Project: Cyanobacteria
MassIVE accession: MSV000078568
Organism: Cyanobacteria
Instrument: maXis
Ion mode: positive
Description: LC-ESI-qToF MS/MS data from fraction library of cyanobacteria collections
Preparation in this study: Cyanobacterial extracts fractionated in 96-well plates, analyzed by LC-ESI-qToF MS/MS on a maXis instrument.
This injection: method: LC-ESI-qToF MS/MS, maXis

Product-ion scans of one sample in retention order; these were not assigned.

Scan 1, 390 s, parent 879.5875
"m/z","I"
"216.140","1000"
"877.535","385"
"217.144","331"
"879.601","328"
"669.423","292"
"226.959","271"
"695.437","223"
"753.418","211"
"876.716","202"
"696.440","187"
"539.336","178"
"877.635","178"
"218.143","166"
"451.678","166"

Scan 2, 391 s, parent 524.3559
"m/z","I"
"522.595","1000"
"524.360","780"
"437.184","45"
"521.435","42"
"249.206","39"
"228.087","38"
"521.355","38"
"522.173","38"
"273.145","36"
"455.114","35"
"496.232","35"
"273.056","34"
"518.853","34"
"311.362","34"

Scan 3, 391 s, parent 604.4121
"m/z","I"
"604.415","1000"
"226.948","102"
"601.424","94"
"464.245","80"
"108.079","69"
"200.945","69"
"224.122","69"
"327.299","69"
"198.109","67"
"601.469","67"
"158.997","62"
"195.129","62"
"336.915","62"
"562.299","62"

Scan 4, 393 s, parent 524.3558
"m/z","I"
"524.360","1000"
"522.597","786"
"522.339","161"
"270.314","91"
"521.351","91"
"466.306","74"
"519.334","61"
"135.081","59"
"198.227","59"
"242.943","59"
"252.881","56"
"311.297","55"
"324.218","54"
"361.210","53"

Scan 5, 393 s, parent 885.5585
"m/z","I"
"885.564","1000"
"669.435","112"
"242.934","79"
"414.798","75"
"424.832","68"
"569.096","68"
"695.431","68"
"565.792","66"
"828.034","66"
"344.768","65"
"311.946","63"
"602.211","63"
"719.500","63"
"729.786","63"

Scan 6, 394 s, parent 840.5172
"m/z","I"
"840.528","1000"
"226.954","102"
"702.862","75"
"362.930","73"
"625.392","68"
"651.406","67"
"566.897","63"
"652.406","58"
"838.563","54"
"838.836","44"
"827.647","41"
"242.922","38"
"295.944","38"
"714.206","36"

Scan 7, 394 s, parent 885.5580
"m/z","I"
"885.566","1000"
"883.158","112"
"175.117","104"
"313.287","104"
"497.294","100"
"794.741","100"
"424.894","94"
"837.575","92"
"105.070","90"
"730.411","90"
"882.594","90"
"580.835","88"
"715.791","88"
"649.118","84"

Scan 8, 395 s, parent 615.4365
"m/z","I"
"615.443","1000"
"613.425","317"
"226.954","170"
"424.828","99"
"613.356","97"
"227.967","94"
"613.484","94"
"419.309","92"
"612.550","90"
"184.885","83"
"448.154","83"
"285.244","80"
"129.069","78"
"404.904","78"

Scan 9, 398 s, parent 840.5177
"m/z","I"
"840.524","1000"
"430.916","193"
"625.390","152"
"216.146","122"
"226.951","119"
"498.900","114"
"651.406","113"
"653.416","90"
"713.481","83"
"583.259","75"
"98.043","71"
"164.019","68"
"173.102","66"
"226.803","66"

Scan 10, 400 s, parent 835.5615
"m/z","I"
"216.141","1000"
"226.950","331"
"835.565","231"
"651.407","197"
"625.389","193"
"430.921","161"
"565.309","141"
"217.142","132"
"362.923","130"
"222.270","118"
"831.511","116"
"435.289","110"
"652.415","105"
"158.969","103"

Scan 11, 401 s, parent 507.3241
"m/z","I"
"507.326","1000"
"179.963","78"
"306.893","78"
"410.242","77"
"313.272","73"
"505.270","73"
"187.843","72"
"225.017","72"
"395.868","72"
"505.379","72"
"357.136","70"
"401.997","70"
"468.232","70"
"256.259","69"

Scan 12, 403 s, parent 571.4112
"m/z","I"
"571.418","1000"
"569.400","122"
"569.313","46"
"287.138","39"
"265.221","34"
"489.351","29"
"209.233","28"
"438.797","28"
"497.262","28"
"505.134","27"
"235.130","26"
"428.182","25"
"220.926","24"
"273.116","24"
